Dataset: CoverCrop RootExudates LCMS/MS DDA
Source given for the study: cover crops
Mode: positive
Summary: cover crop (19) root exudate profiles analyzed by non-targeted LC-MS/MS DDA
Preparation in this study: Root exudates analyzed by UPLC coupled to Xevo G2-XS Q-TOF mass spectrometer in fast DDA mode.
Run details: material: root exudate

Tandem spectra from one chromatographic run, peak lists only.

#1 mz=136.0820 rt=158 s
78.044 (0.011)
79.055 (0.026)
79.061 (0.011)
91.056 (0.038)
92.026 (0.073)
93.063 (0.018)
93.071 (0.012)
94.039 (0.030)
94.061 (0.011)
106.061 (0.030)
106.069 (0.071)
107.074 (0.022)
108.058 (0.012)
108.085 (0.020)
109.055 (0.013)
118.068 (0.012)
119.037 (0.311)
120.081 (0.345)
121.089 (1.000)
122.090 (0.029)
122.096 (0.029)
134.093 (0.011)

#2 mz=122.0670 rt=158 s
65.044 (0.141)
66.047 (0.073)
77.036 (0.251)
77.040 (0.470)
78.040 (0.204)
79.058 (0.641)
80.046 (0.059)
80.057 (0.116)
81.056 (0.082)
81.075 (0.311)
92.056 (0.056)
94.072 (0.150)
104.065 (0.065)
105.074 (0.093)
106.067 (1.000)
107.049 (0.220)
107.065 (0.079)
107.073 (0.500)
108.065 (0.082)
108.081 (0.076)
120.083 (0.381)
122.066 (0.071)

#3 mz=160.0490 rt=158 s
69.076 (0.103)
77.039 (0.119)
79.057 (0.106)
89.041 (0.090)
91.061 (0.079)
92.053 (0.086)
93.057 (0.090)
104.046 (0.121)
105.034 (0.093)
105.070 (0.198)
115.053 (0.215)
116.047 (0.166)
117.053 (0.105)
117.059 (0.132)
117.066 (0.141)
130.063 (0.068)
130.070 (0.068)
131.072 (0.106)
131.090 (0.152)
143.075 (0.073)
144.076 (0.172)
144.085 (0.183)
144.092 (0.067)
145.054 (0.101)
145.091 (1.000)
146.085 (0.071)
158.083 (0.066)
158.096 (0.234)

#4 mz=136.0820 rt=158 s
77.037 (0.031)
78.036 (0.013)
79.052 (0.014)
79.057 (0.028)
80.055 (0.016)
91.054 (0.042)
92.024 (0.069)
93.056 (0.015)
93.061 (0.021)
94.071 (0.012)
106.065 (0.113)
107.049 (0.012)
107.076 (0.043)
108.083 (0.019)
109.053 (0.015)
119.035 (0.275)
119.043 (0.116)
120.040 (0.029)
120.081 (0.330)
121.088 (1.000)
122.095 (0.078)

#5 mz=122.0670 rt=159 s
55.056 (0.081)
67.045 (0.087)
77.038 (0.512)
77.043 (0.200)
78.034 (0.171)
78.044 (0.067)
79.055 (1.000)
80.054 (0.067)
81.068 (0.071)
82.039 (0.098)
89.041 (0.061)
92.060 (0.121)
96.864 (0.084)
102.048 (0.094)
106.059 (0.343)
106.066 (0.877)
107.046 (0.094)
107.053 (0.159)
107.057 (0.065)
107.069 (0.377)
107.078 (0.605)
108.074 (0.061)
119.071 (0.064)
120.071 (0.074)
120.080 (0.346)

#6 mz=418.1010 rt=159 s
76.021 (0.096)
76.029 (0.123)
111.034 (0.079)
111.046 (0.520)
116.017 (0.319)
120.081 (0.088)
121.043 (0.082)
131.060 (0.075)
142.036 (0.098)
143.119 (0.083)
144.003 (0.087)
146.060 (0.141)
155.092 (0.082)
162.022 (1.000)
162.031 (0.176)
163.022 (0.094)
168.048 (0.086)
170.028 (0.080)
179.049 (0.977)
179.060 (0.313)
227.042 (0.076)
233.060 (0.337)
245.059 (0.088)
268.098 (0.109)
271.071 (0.089)
309.114 (0.189)
341.111 (0.076)
343.091 (0.110)

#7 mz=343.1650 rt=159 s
70.060 (0.172)
70.067 (0.232)
79.061 (0.126)
88.022 (0.236)
112.088 (0.121)
119.991 (0.227)
121.068 (0.121)
127.089 (1.000)
130.101 (0.194)
138.077 (0.128)
138.098 (0.160)
144.088 (0.157)
152.062 (0.123)
155.088 (0.272)
156.077 (0.142)
158.095 (0.191)
163.119 (0.131)
164.061 (0.136)
167.074 (0.160)
175.120 (0.134)
178.061 (0.142)
181.048 (0.123)
181.088 (0.151)
198.142 (0.121)
201.098 (0.228)
252.141 (0.186)
300.166 (0.209)
308.164 (0.181)

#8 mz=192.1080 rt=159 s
77.038 (0.050)
91.058 (0.087)
103.061 (0.035)
105.069 (0.044)
118.066 (0.031)
120.088 (0.033)
121.086 (0.134)
121.095 (0.070)
122.094 (0.060)
128.055 (0.031)
128.059 (0.043)
131.075 (0.066)
132.082 (0.077)
134.096 (1.000)
134.104 (0.293)
135.105 (0.314)
144.083 (0.039)
145.103 (0.039)
148.081 (0.035)
148.113 (0.038)
148.120 (0.049)
150.091 (0.054)
158.095 (0.059)
162.096 (0.044)
174.127 (0.092)
174.138 (0.031)
175.136 (0.054)
177.118 (0.059)

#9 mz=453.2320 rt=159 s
70.063 (0.117)
72.080 (0.177)
72.085 (0.104)
100.121 (0.098)
127.043 (0.087)
129.107 (0.088)
130.086 (0.212)
140.071 (0.101)
160.119 (0.117)
180.090 (0.488)
184.126 (0.091)
197.130 (0.104)
218.162 (0.095)
238.110 (0.134)
274.121 (0.196)
274.136 (0.266)
287.141 (0.101)
320.152 (0.098)
365.163 (0.102)
382.184 (1.000)
383.184 (0.106)
396.168 (0.105)
399.185 (0.092)
418.080 (0.088)
436.233 (0.545)
436.257 (0.102)
437.239 (0.299)
453.237 (0.107)

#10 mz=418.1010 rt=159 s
76.021 (0.088)
111.045 (1.000)
119.054 (0.071)
126.060 (0.069)
129.103 (0.094)
130.051 (0.230)
144.008 (0.235)
144.018 (0.096)
146.060 (0.312)
157.121 (0.077)
162.020 (0.847)
168.049 (0.156)
169.059 (0.071)
170.030 (0.204)
173.125 (0.104)
175.119 (0.178)
179.048 (0.684)
179.059 (0.188)
185.050 (0.074)
186.068 (0.076)
196.046 (0.080)
229.129 (0.079)
233.056 (0.177)
233.072 (0.147)
258.129 (0.069)
290.083 (0.071)
302.074 (0.071)
357.126 (0.173)

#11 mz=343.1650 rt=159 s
70.066 (0.504)
88.018 (0.545)
88.024 (0.589)
104.106 (0.467)
111.082 (0.222)
113.077 (0.440)
119.995 (0.756)
123.086 (0.404)
127.088 (1.000)
128.079 (0.400)
128.092 (0.364)
129.105 (0.221)
130.052 (0.218)
133.065 (0.316)
146.061 (0.227)
151.048 (0.240)
155.084 (0.324)
175.126 (0.483)
180.067 (0.356)
187.090 (0.278)
201.094 (0.338)
210.083 (0.227)
218.123 (0.209)
228.118 (0.271)
268.115 (0.253)
283.127 (0.267)
298.161 (0.222)
300.162 (0.285)

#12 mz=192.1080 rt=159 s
105.070 (0.028)
107.079 (0.030)
119.040 (0.025)
120.077 (0.037)
121.087 (0.173)
122.098 (0.044)
128.071 (0.037)
129.053 (0.023)
130.071 (0.041)
131.076 (0.025)
133.036 (0.034)
133.064 (0.034)
134.097 (1.000)
135.090 (0.026)
135.100 (0.107)
135.111 (0.029)
145.089 (0.027)
146.096 (0.026)
147.063 (0.037)
148.112 (0.034)
158.098 (0.038)
159.103 (0.032)
162.059 (0.024)
162.096 (0.022)
164.076 (0.021)
174.128 (0.114)
177.112 (0.046)
177.121 (0.023)

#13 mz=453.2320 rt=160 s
70.066 (0.271)
72.081 (0.154)
81.063 (0.167)
110.076 (0.102)
111.063 (0.102)
130.087 (0.282)
138.064 (0.105)
141.144 (0.151)
156.086 (0.149)
180.082 (0.153)
180.093 (0.461)
184.132 (0.144)
187.065 (0.134)
199.070 (0.174)
201.163 (0.140)
248.999 (0.180)
256.118 (0.111)
258.149 (0.096)
266.131 (0.105)
322.154 (0.114)
382.130 (0.118)
382.174 (0.152)
382.186 (0.332)
382.201 (0.103)
383.224 (0.151)
436.125 (0.124)
436.237 (1.000)
437.233 (0.204)

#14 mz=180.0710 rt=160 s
77.039 (0.103)
80.049 (0.020)
91.055 (0.278)
92.062 (0.023)
93.066 (0.035)
93.074 (0.124)
94.067 (0.022)
95.075 (0.017)
103.051 (0.046)
103.056 (0.125)
106.065 (0.039)
108.022 (0.017)
113.036 (0.018)
113.042 (0.032)
118.063 (0.026)
120.081 (1.000)
121.087 (0.070)
121.097 (0.040)
122.098 (0.032)
134.065 (0.019)
137.033 (0.020)
137.065 (0.022)
137.080 (0.017)
138.090 (0.229)
139.041 (0.027)
140.052 (0.193)
152.061 (0.019)
162.135 (0.027)

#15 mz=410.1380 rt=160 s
112.084 (0.463)
131.050 (0.148)
136.076 (0.390)
147.011 (0.177)
156.084 (0.342)
158.096 (0.499)
165.014 (0.389)
165.023 (0.251)
170.100 (0.186)
175.113 (0.297)
175.120 (1.000)
181.066 (0.192)
208.058 (0.248)
227.054 (0.160)
235.108 (0.183)
236.057 (0.357)
237.069 (0.190)
248.089 (0.159)
253.123 (0.156)
271.040 (0.195)
271.061 (0.484)
276.100 (0.735)
277.105 (0.229)
280.146 (0.186)
287.112 (0.221)
331.114 (0.460)
337.122 (0.254)
361.015 (0.159)

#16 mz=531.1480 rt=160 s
129.100 (0.028)
129.108 (0.025)
130.046 (0.023)
143.131 (0.022)
147.044 (0.037)
162.023 (0.030)
175.038 (0.116)
175.049 (0.031)
179.050 (0.098)
183.066 (0.027)
191.077 (0.020)
200.130 (0.023)
207.067 (1.000)
208.071 (0.108)
214.127 (0.023)
225.067 (0.024)
225.074 (0.082)
225.086 (0.086)
229.120 (0.020)
229.153 (0.021)
233.062 (0.022)
233.070 (0.030)
308.086 (0.031)
308.100 (0.028)
308.177 (0.027)
368.185 (0.020)
369.106 (0.021)
392.194 (0.038)

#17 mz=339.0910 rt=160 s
70.067 (0.362)
99.045 (0.177)
104.111 (0.195)
110.072 (0.155)
127.079 (0.357)
133.056 (0.205)
136.065 (0.413)
136.077 (0.673)
146.068 (0.405)
147.061 (0.186)
149.027 (0.205)
162.054 (0.168)
164.072 (0.158)
176.073 (0.211)
182.086 (0.391)
191.089 (0.295)
191.099 (0.197)
193.993 (0.161)
198.080 (0.170)
208.138 (0.152)
223.979 (0.177)
251.117 (0.329)
279.162 (0.156)
280.121 (0.155)
295.144 (1.000)
295.162 (0.421)
305.138 (0.199)
321.121 (0.155)

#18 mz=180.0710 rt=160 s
77.039 (0.054)
77.043 (0.036)
79.053 (0.021)
91.056 (0.200)
92.055 (0.038)
93.069 (0.164)
93.074 (0.061)
94.065 (0.023)
103.052 (0.059)
103.059 (0.094)
105.054 (0.024)
106.071 (0.027)
107.077 (0.022)
108.084 (0.037)
113.039 (0.045)
116.051 (0.034)
118.066 (0.029)
120.081 (1.000)
121.086 (0.032)
121.093 (0.020)
122.097 (0.040)
123.093 (0.031)
132.086 (0.020)
138.092 (0.260)
139.096 (0.022)
140.052 (0.149)
146.095 (0.021)
151.107 (0.029)

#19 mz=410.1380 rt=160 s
70.064 (0.378)
84.089 (0.187)
116.071 (0.168)
120.084 (0.140)
130.052 (0.173)
130.062 (0.226)
136.071 (0.230)
138.069 (0.192)
146.061 (0.176)
158.092 (0.776)
163.062 (0.162)
163.086 (0.143)
165.020 (1.000)
170.099 (0.627)
175.119 (0.618)
208.058 (0.375)
211.119 (0.184)
236.056 (0.270)
237.076 (0.438)
246.088 (0.149)
246.155 (0.154)
270.109 (0.146)
271.047 (0.388)
276.087 (0.165)
276.102 (0.729)
276.117 (0.286)
331.108 (0.310)
393.209 (0.343)

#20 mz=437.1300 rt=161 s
70.064 (0.073)
103.042 (0.081)
106.028 (0.117)
106.067 (0.315)
108.084 (0.069)
124.040 (0.436)
124.075 (0.203)
134.056 (0.133)
134.061 (0.307)
136.075 (0.360)
136.082 (0.157)
146.061 (0.076)
152.070 (1.000)
153.078 (0.073)
167.124 (0.079)
170.083 (0.695)
174.085 (0.065)
209.106 (0.069)
211.151 (0.065)
216.132 (0.065)
250.073 (0.121)
284.078 (0.071)
286.092 (0.071)
309.148 (0.080)
350.155 (0.070)
356.147 (0.114)
392.201 (0.105)
419.151 (0.956)

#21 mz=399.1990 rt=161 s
70.066 (0.184)
88.043 (0.237)
91.056 (0.308)
113.076 (0.234)
116.071 (0.505)
129.103 (0.197)
130.050 (0.191)
143.118 (0.237)
156.121 (0.425)
158.090 (1.000)
158.100 (0.860)
172.059 (0.191)
175.121 (0.440)
194.050 (0.241)
197.123 (0.215)
197.132 (0.239)
202.049 (0.230)
220.091 (0.202)
220.113 (0.181)
239.109 (0.258)
269.079 (0.221)
270.164 (0.177)
292.117 (0.217)
334.177 (0.174)
337.196 (0.201)
368.094 (0.184)
382.185 (0.311)
382.202 (0.236)

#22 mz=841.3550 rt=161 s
201.084 (0.042)
245.148 (0.130)
269.151 (0.064)
290.171 (0.037)
377.202 (0.047)
383.115 (0.035)
426.214 (0.035)
436.183 (0.040)
445.225 (0.563)
445.253 (0.142)
446.235 (0.134)
446.258 (0.054)
456.204 (0.040)
487.228 (0.069)
487.242 (0.109)
488.767 (0.044)
490.255 (0.062)
541.241 (0.043)
577.272 (0.696)
578.276 (0.241)
619.279 (0.099)
620.304 (0.052)
641.306 (0.046)
692.310 (0.038)
709.314 (0.519)
710.324 (0.183)
751.319 (0.123)
841.354 (1.000)

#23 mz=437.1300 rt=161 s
70.070 (0.247)
106.070 (0.357)
108.084 (0.253)
109.031 (0.140)
110.076 (0.185)
120.081 (0.151)
124.074 (0.323)
131.096 (0.175)
134.061 (0.454)
136.079 (0.645)
152.065 (0.812)
152.074 (0.627)
152.082 (0.229)
153.074 (0.161)
170.082 (1.000)
174.082 (0.167)
179.100 (0.298)
225.142 (0.266)
250.059 (0.140)
250.077 (0.261)
257.105 (0.145)
286.093 (0.212)
287.190 (0.177)
340.169 (0.159)
401.142 (0.177)
419.141 (0.495)
419.157 (0.370)
420.158 (0.367)

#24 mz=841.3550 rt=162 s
146.062 (0.102)
201.084 (0.090)
245.144 (0.111)
295.141 (0.068)
313.126 (0.078)
349.163 (0.068)
379.154 (0.104)
401.047 (0.074)
445.234 (0.826)
446.231 (0.199)
452.081 (0.078)
465.159 (0.070)
487.230 (0.217)
487.250 (0.224)
510.262 (0.074)
536.174 (0.078)
559.261 (0.082)
563.761 (0.113)
577.276 (1.000)
578.266 (0.170)
578.289 (0.275)
619.276 (0.238)
673.315 (0.127)
709.316 (0.566)
710.313 (0.158)
823.258 (0.082)
824.611 (0.068)
841.353 (0.671)

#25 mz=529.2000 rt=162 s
84.084 (0.134)
169.132 (0.132)
171.155 (0.124)
175.044 (0.238)
195.117 (0.128)
197.127 (0.130)
199.142 (0.159)
203.047 (0.763)
203.060 (0.319)
207.056 (0.140)
207.067 (0.515)
215.138 (0.147)
216.133 (0.210)
216.143 (0.151)
275.088 (0.106)
315.209 (0.280)
325.189 (0.118)
327.239 (0.258)
349.146 (0.181)
355.229 (0.210)
367.171 (0.956)
368.074 (0.106)
391.149 (0.136)
411.118 (0.155)
414.273 (1.000)
415.276 (0.216)
430.163 (0.201)
513.320 (0.114)

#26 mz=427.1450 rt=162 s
70.067 (0.101)
84.043 (0.048)
84.077 (0.046)
108.045 (0.493)
112.077 (1.000)
113.077 (0.040)
116.076 (0.062)
118.092 (0.055)
122.059 (0.042)
124.053 (0.049)
126.055 (0.712)
127.037 (0.097)
129.098 (0.053)
140.072 (0.415)
158.083 (0.249)
164.107 (0.041)
175.116 (0.099)
175.125 (0.049)
219.120 (0.053)
229.068 (0.041)
240.142 (0.042)
265.083 (0.041)
266.107 (0.078)
269.111 (0.062)
284.118 (0.077)
291.165 (0.055)
348.204 (0.045)
352.694 (0.049)

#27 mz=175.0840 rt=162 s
70.062 (0.426)
70.067 (0.580)
77.040 (0.128)
89.041 (0.292)
91.051 (0.125)
91.056 (0.123)
104.049 (0.285)
104.057 (0.130)
105.067 (0.125)
105.077 (0.117)
116.050 (0.332)
117.059 (1.000)
118.050 (0.177)
120.078 (0.120)
120.088 (0.120)
123.064 (0.095)
127.057 (0.095)
129.058 (0.186)
130.084 (0.168)
132.078 (0.110)
133.052 (0.307)
134.097 (0.201)
144.049 (0.120)
145.053 (0.285)
159.108 (0.092)
160.071 (0.194)
161.049 (0.166)
161.090 (0.117)

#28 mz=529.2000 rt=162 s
70.065 (0.170)
84.082 (0.220)
129.105 (0.256)
174.077 (0.167)
175.037 (0.256)
185.175 (0.131)
203.053 (0.542)
204.154 (0.105)
207.065 (1.000)
207.082 (0.190)
216.141 (0.154)
217.058 (0.105)
236.102 (0.115)
283.157 (0.110)
285.198 (0.151)
301.103 (0.215)
315.201 (0.315)
355.236 (0.263)
367.172 (0.535)
386.271 (0.103)
396.999 (0.179)
414.271 (0.706)
414.293 (0.114)
415.273 (0.264)
415.294 (0.132)
418.068 (0.120)
425.146 (0.120)
442.224 (0.196)

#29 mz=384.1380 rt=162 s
81.036 (0.064)
84.085 (0.023)
85.063 (0.023)
92.049 (0.108)
93.059 (0.075)
109.025 (0.029)
109.032 (0.065)
110.062 (1.000)
111.063 (0.031)
111.070 (0.034)
111.094 (0.037)
113.062 (0.325)
114.072 (0.035)
127.086 (0.036)
141.060 (0.022)
145.056 (0.023)
149.055 (0.023)
173.093 (0.023)
175.119 (0.138)
185.067 (0.031)
222.146 (0.032)
236.088 (0.023)
245.171 (0.030)
254.095 (0.042)
257.114 (0.030)
272.114 (0.032)
304.156 (0.023)
366.205 (0.026)

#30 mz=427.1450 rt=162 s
70.063 (0.072)
70.070 (0.062)
99.068 (0.057)
108.043 (0.231)
108.050 (0.118)
112.073 (0.512)
112.079 (1.000)
113.079 (0.080)
126.057 (0.664)
129.103 (0.113)
140.067 (0.372)
140.074 (0.343)
156.074 (0.070)
158.078 (0.150)
158.087 (0.150)
175.119 (0.076)
176.068 (0.057)
177.058 (0.063)
191.075 (0.060)
203.040 (0.121)
217.049 (0.059)
263.178 (0.072)
266.112 (0.056)
277.169 (0.078)
368.079 (0.071)
387.155 (0.060)
391.822 (0.065)
410.208 (0.064)

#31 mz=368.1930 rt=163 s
99.044 (0.501)
110.072 (1.000)
119.019 (0.337)
122.094 (0.218)
130.047 (0.131)
130.053 (0.333)
147.044 (0.167)
156.077 (0.174)
157.088 (0.126)
164.120 (0.197)
166.061 (0.246)
175.038 (0.419)
175.052 (0.154)
188.151 (0.147)
194.128 (0.120)
196.069 (0.153)
207.066 (0.630)
207.075 (0.238)
209.143 (0.202)
220.099 (0.182)
220.113 (0.207)
223.079 (0.126)
223.157 (0.193)
251.150 (0.217)
255.147 (0.161)
269.160 (0.324)
309.089 (0.122)
331.150 (0.135)

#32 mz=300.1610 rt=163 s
70.067 (0.164)
70.072 (0.128)
109.066 (0.354)
109.073 (0.104)
110.077 (0.194)
116.069 (0.442)
119.087 (0.088)
123.081 (1.000)
123.088 (0.278)
130.063 (0.103)
135.082 (0.085)
136.096 (0.159)
139.083 (0.177)
142.079 (0.084)
146.062 (0.084)
151.076 (0.118)
168.102 (0.331)
168.139 (0.090)
180.066 (0.092)
183.072 (0.099)
211.086 (0.098)
219.154 (0.135)
237.112 (0.329)
237.167 (0.126)
242.144 (0.177)
283.160 (0.112)
283.177 (0.092)
300.163 (0.107)

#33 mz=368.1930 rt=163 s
99.045 (0.398)
100.048 (0.136)
110.073 (1.000)
119.019 (0.370)
119.054 (0.215)
122.100 (0.243)
130.047 (0.314)
138.072 (0.173)
147.046 (0.323)
147.119 (0.140)
156.079 (0.201)
164.125 (0.295)
166.065 (0.363)
175.040 (0.871)
178.135 (0.177)
179.149 (0.150)
207.064 (0.526)
207.076 (0.358)
209.139 (0.142)
220.109 (0.197)
223.155 (0.134)
235.116 (0.148)
237.134 (0.171)
244.086 (0.201)
251.152 (0.153)
257.103 (0.161)
269.159 (0.165)
309.104 (0.646)

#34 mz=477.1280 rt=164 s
108.045 (0.670)
108.053 (0.115)
109.051 (0.073)
126.056 (1.000)
127.049 (0.112)
127.057 (0.120)
128.053 (0.089)
130.053 (0.076)
145.098 (0.075)
146.061 (0.500)
146.070 (0.089)
155.081 (0.066)
170.060 (0.069)
172.034 (0.355)
172.047 (0.358)
194.104 (0.136)
222.087 (0.089)
228.103 (0.104)
229.157 (0.070)
240.159 (0.067)
247.122 (0.136)
248.091 (0.127)
250.083 (0.104)
293.118 (0.079)
346.121 (0.084)
418.143 (0.069)
418.169 (0.099)
432.200 (0.067)

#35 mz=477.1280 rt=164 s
104.109 (0.177)
108.043 (0.536)
108.053 (0.317)
116.073 (0.136)
126.054 (0.978)
126.061 (0.460)
127.060 (0.164)
129.103 (0.174)
136.049 (0.136)
144.102 (0.133)
146.059 (0.537)
146.070 (0.243)
172.032 (0.276)
172.039 (1.000)
172.051 (0.367)
175.123 (0.335)
176.136 (0.148)
185.136 (0.151)
190.053 (0.133)
209.058 (0.120)
221.077 (0.123)
310.124 (0.177)
316.115 (0.151)
316.156 (0.169)
356.114 (0.151)
371.115 (0.217)
417.133 (0.143)
461.098 (0.120)

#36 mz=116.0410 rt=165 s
62.013 (0.019)
62.019 (0.024)
63.016 (0.020)
63.022 (0.045)
64.033 (0.020)
65.030 (0.018)
68.048 (0.019)
70.063 (0.087)
70.070 (0.022)
71.995 (0.087)
75.013 (0.118)
78.030 (0.023)
87.027 (0.033)
89.039 (1.000)
90.044 (0.574)
91.048 (0.018)
91.058 (0.124)

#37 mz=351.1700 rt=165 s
107.047 (0.149)
110.071 (0.116)
114.091 (0.135)
114.101 (0.109)
120.080 (0.284)
121.096 (0.132)
124.040 (0.156)
124.078 (0.147)
128.069 (0.093)
130.050 (0.136)
130.097 (0.188)
135.080 (0.940)
141.068 (0.188)
146.061 (0.090)
158.102 (0.137)
158.121 (0.124)
166.084 (0.097)
173.100 (0.095)
177.057 (0.127)
178.064 (0.143)
182.096 (0.097)
244.114 (0.091)
246.150 (1.000)
247.156 (0.113)
248.176 (0.150)
292.151 (0.171)
292.167 (0.123)
334.171 (0.144)

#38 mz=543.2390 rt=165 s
70.066 (0.274)
112.089 (0.309)
126.057 (0.303)
167.110 (0.383)
172.053 (0.286)
172.068 (0.663)
175.109 (0.323)
175.119 (0.428)
201.116 (0.417)
206.106 (0.291)
229.167 (0.280)
231.078 (0.280)
243.195 (0.263)
251.091 (0.293)
251.101 (0.370)
252.079 (0.267)
253.122 (0.366)
291.126 (0.808)
328.138 (0.303)
340.205 (0.280)
381.206 (0.376)
413.176 (0.509)
422.238 (0.343)
435.170 (1.000)
445.264 (0.263)
472.293 (0.343)
484.209 (0.777)
525.218 (0.583)

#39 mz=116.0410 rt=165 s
63.025 (0.050)
63.966 (0.018)
64.028 (0.023)
65.039 (0.043)
68.046 (0.017)
70.065 (0.018)
70.075 (0.022)
75.021 (0.025)
76.025 (0.019)
87.020 (0.017)
88.027 (0.022)
88.863 (0.017)
89.039 (1.000)
90.046 (0.443)
90.080 (0.017)
91.054 (0.124)

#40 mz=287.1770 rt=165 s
84.080 (0.235)
98.060 (0.068)
116.070 (0.102)
121.026 (0.084)
123.100 (0.069)
124.044 (0.061)
124.072 (0.075)
129.114 (0.077)
130.100 (0.101)
130.108 (0.072)
144.080 (0.061)
158.096 (0.094)
169.072 (0.296)
170.065 (0.061)
174.020 (0.073)
181.057 (0.069)
182.156 (1.000)
183.158 (0.178)
184.173 (0.125)
197.071 (0.073)
210.157 (0.099)
215.074 (0.088)
225.085 (0.094)
227.086 (0.066)
228.136 (0.090)
232.145 (0.062)
241.131 (0.062)
252.176 (0.179)

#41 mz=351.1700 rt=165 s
70.067 (0.183)
72.079 (0.132)
79.055 (0.140)
84.050 (0.177)
97.027 (0.178)
100.113 (0.124)
107.057 (0.211)
119.045 (0.165)
120.081 (0.779)
135.080 (0.757)
136.077 (0.202)
149.101 (0.160)
150.057 (0.163)
158.096 (0.189)
159.093 (0.124)
163.095 (0.220)
169.072 (0.121)
177.056 (0.134)
207.073 (0.127)
207.105 (0.127)
220.142 (0.194)
222.150 (0.127)
233.088 (0.264)
246.153 (1.000)
264.091 (0.217)
274.081 (0.147)
292.157 (0.173)
334.172 (0.125)

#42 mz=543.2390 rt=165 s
91.057 (0.027)
110.072 (0.028)
113.075 (0.030)
114.107 (0.034)
116.069 (0.030)
130.051 (0.033)
156.086 (0.038)
159.098 (0.025)
175.119 (0.073)
177.055 (0.043)
202.091 (0.031)
207.071 (0.029)
227.113 (0.039)
229.100 (0.033)
230.074 (0.038)
237.149 (0.030)
241.081 (0.030)
260.109 (0.026)
291.133 (0.041)
325.135 (0.027)
329.117 (0.025)
338.661 (0.035)
358.111 (0.033)
417.162 (0.030)
435.172 (0.044)
479.129 (0.037)
526.222 (0.026)
543.231 (1.000)

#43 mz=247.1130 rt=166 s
103.058 (0.153)
118.068 (0.250)
128.059 (0.193)
129.071 (1.000)
130.065 (0.331)
130.071 (0.124)
132.078 (0.199)
132.085 (0.260)
136.014 (0.155)
142.067 (0.124)
144.082 (0.430)
146.064 (0.491)
146.073 (0.141)
156.078 (0.918)
156.087 (0.518)
157.082 (0.173)
158.062 (0.166)
160.072 (0.220)
161.107 (0.210)
163.127 (0.174)
170.062 (0.408)
175.095 (0.120)
177.137 (0.321)
184.074 (0.146)
188.068 (0.163)
202.090 (0.146)
203.120 (0.329)
204.122 (0.132)

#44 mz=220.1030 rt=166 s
118.075 (0.129)
120.045 (0.095)
120.086 (0.095)
123.082 (0.093)
134.100 (0.136)
135.098 (0.146)
138.057 (1.000)
138.067 (0.153)
139.061 (0.138)
143.059 (0.102)
144.087 (0.120)
145.028 (0.179)
145.052 (0.283)
145.084 (0.158)
145.095 (0.152)
146.031 (0.115)
146.083 (0.117)
147.097 (0.108)
158.094 (0.106)
160.076 (0.215)
160.112 (0.269)
161.074 (0.192)
174.054 (0.138)
174.133 (0.195)
189.092 (0.147)
190.086 (0.229)
192.076 (0.093)
203.117 (0.228)

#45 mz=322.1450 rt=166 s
70.066 (0.075)
72.081 (0.128)
98.064 (0.083)
103.053 (0.056)
120.081 (1.000)
121.084 (0.115)
123.082 (0.063)
129.054 (0.105)
133.074 (0.067)
136.074 (0.066)
145.027 (0.052)
152.076 (0.055)
163.095 (0.061)
164.153 (0.056)
167.074 (0.172)
179.072 (0.063)
190.120 (0.049)
191.083 (0.093)
192.135 (0.066)
201.140 (0.049)
217.086 (0.053)
258.154 (0.053)
263.096 (0.051)
263.127 (0.058)
277.104 (0.133)
279.089 (0.053)
286.157 (0.052)
304.199 (0.087)

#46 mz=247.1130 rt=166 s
115.055 (0.157)
118.074 (0.095)
120.085 (0.249)
127.077 (0.187)
128.062 (0.183)
129.070 (0.604)
130.065 (0.340)
130.073 (0.218)
132.079 (0.312)
142.063 (0.098)
144.080 (0.332)
146.056 (0.105)
147.100 (0.106)
155.071 (0.116)
156.080 (1.000)
157.087 (0.169)
161.109 (0.201)
168.083 (0.220)
170.060 (0.094)
174.093 (0.119)
176.132 (0.225)
176.145 (0.124)
177.139 (0.519)
177.153 (0.146)
184.089 (0.101)
203.128 (0.093)
204.129 (0.238)
219.148 (0.232)

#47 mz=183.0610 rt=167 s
82.068 (0.011)
89.038 (0.018)
91.059 (0.023)
115.055 (1.000)
116.048 (0.174)
116.057 (0.144)
116.064 (0.030)
117.053 (0.013)
121.083 (0.015)
123.041 (0.010)
128.064 (0.011)
135.095 (0.012)
140.051 (0.205)
141.050 (0.022)
141.056 (0.035)
141.066 (0.010)
142.065 (0.404)
143.071 (0.036)
156.075 (0.028)
156.082 (0.012)

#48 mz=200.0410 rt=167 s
51.025 (0.027)
68.053 (0.033)
77.035 (0.030)
78.049 (0.045)
96.082 (0.039)
115.043 (0.037)
115.058 (0.061)
127.057 (0.187)
127.066 (0.035)
128.047 (0.233)
128.055 (0.198)
128.065 (0.033)
129.067 (0.120)
129.075 (0.092)
130.064 (0.086)
133.103 (0.027)
143.036 (0.029)
143.070 (0.032)
154.067 (1.000)
155.072 (0.463)
156.079 (0.061)
157.075 (0.035)
157.091 (0.038)
158.059 (0.053)
158.089 (0.059)
160.045 (0.030)
171.097 (0.070)
182.085 (0.057)

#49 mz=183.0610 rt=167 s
56.949 (0.022)
77.043 (0.034)
84.045 (0.017)
89.036 (0.024)
89.045 (0.042)
90.048 (0.020)
97.974 (0.019)
100.941 (0.019)
108.077 (0.018)
110.064 (0.029)
115.055 (1.000)
116.053 (0.277)
121.087 (0.018)
128.067 (0.025)
129.062 (0.015)
137.103 (0.022)
140.052 (0.257)
141.053 (0.020)
142.068 (0.362)
142.076 (0.058)
143.070 (0.057)
154.061 (0.017)
154.071 (0.052)
156.083 (0.037)
166.065 (0.019)
166.130 (0.017)
167.066 (0.026)
167.076 (0.043)

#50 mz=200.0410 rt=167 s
65.037 (0.029)
71.052 (0.026)
80.053 (0.023)
93.972 (0.031)
95.049 (0.023)
96.968 (0.030)
105.078 (0.022)
120.055 (0.029)
127.053 (0.122)
127.058 (0.051)
128.050 (0.189)
128.059 (0.087)
128.068 (0.034)
129.066 (0.123)
130.065 (0.066)
131.071 (0.033)
141.053 (0.029)
142.903 (0.025)
153.059 (0.071)
154.066 (1.000)
155.074 (0.285)
157.083 (0.050)
157.091 (0.082)
158.053 (0.034)
160.073 (0.042)
173.116 (0.032)
182.062 (0.032)
182.096 (0.033)

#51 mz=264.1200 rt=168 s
70.063 (0.136)
89.039 (0.144)
108.081 (0.095)
120.078 (0.114)
122.098 (0.244)
123.071 (0.243)
124.074 (0.157)
145.028 (0.468)
145.094 (0.114)
146.063 (0.183)
146.099 (0.119)
148.117 (0.148)
149.089 (0.197)
166.091 (0.123)
176.154 (0.097)
177.055 (0.175)
188.104 (0.279)
188.113 (0.142)
190.058 (0.100)
203.098 (0.097)
204.150 (0.095)
206.118 (1.000)
206.131 (0.204)
207.126 (0.100)
209.052 (0.138)
218.126 (0.102)
246.120 (0.099)
246.150 (0.248)
